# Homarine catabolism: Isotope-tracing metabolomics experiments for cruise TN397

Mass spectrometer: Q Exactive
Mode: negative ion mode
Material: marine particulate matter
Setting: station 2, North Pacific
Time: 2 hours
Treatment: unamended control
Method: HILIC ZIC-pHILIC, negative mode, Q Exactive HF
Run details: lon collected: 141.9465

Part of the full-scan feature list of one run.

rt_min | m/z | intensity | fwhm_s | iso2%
8.29 | 80.964 | 8.0e5 | 47 | -
8.29 | 252.884 | 6.0e5 | 25 | -
8.29 | 254.882 | 5.9e5 | 30 | -
8.31 | 76.969 | 7.8e5 | 99 | -
8.31 | 61.017 | 5.2e5 | 5 | -
8.32 | 61.016 | 8.2e5 | 6 | -
8.39 | 109.040 | 1.4e6 | 32 | -
8.39 | 82.040 | 8.0e5 | 16 | -
8.40 | 107.035 | 2.3e6 | 7 | -
8.40 | 132.056 | 1.2e6 | 11 | -
8.40 | 121.051 | 8.9e5 | 5 | -
8.40 | 145.051 | 6.1e5 | 9 | -
8.40 | 133.051 | 5.3e5 | 10 | -
8.54 | 135.944 | 1.0e6 | 46 | -
8.65 | 61.017 | 7.7e5 | 11 | -
8.67 | 92.024 | 5.9e5 | 36 | -
8.77 | 208.934 | 9.8e5 | 36 | -
8.77 | 244.083 | 6.8e5 | 21 | -
8.91 | 61.017 | 5.7e5 | 6 | -
9.02 | 150.041 | 6.5e5 | 13 | -
9.03 | 92.927 | 5.1e5 | 29 | -
9.14 | 135.944 | 7.3e5 | 35 | -
9.15 | 109.040 | 6.6e5 | 44 | -
9.18 | 246.057 | 7.0e5 | 105 | -
9.18 | 130.888 | 5.2e5 | 34 | -
9.18 | 289.070 | 5.1e5 | 12 | 31
9.35 | 92.927 | 5.3e5 | 8 | -
9.43 | 61.987 | 2.2e6 | 10 | -
9.59 | 155.001 | 1.9e6 | 67 | -
9.60 | 61.987 | 2.2e6 | 9 | -
9.79 | 61.987 | 2.1e6 | 9 | -
9.79 | 244.083 | 8.3e5 | 12 | -
10.05 | 289.070 | 9.6e5 | 12 | 33
10.13 | 74.939 | 5.1e5 | 17 | -
10.25 | 154.017 | 1.0e6 | 16 | -
10.52 | 245.043 | 1.2e6 | 11 | -
10.53 | 135.029 | 2.1e6 | 12 | -
10.56 | 70.945 | 4.3e6 | 55 | -
10.56 | 142.972 | 1.1e6 | 43 | -
10.56 | 140.975 | 1.1e6 | 42 | -
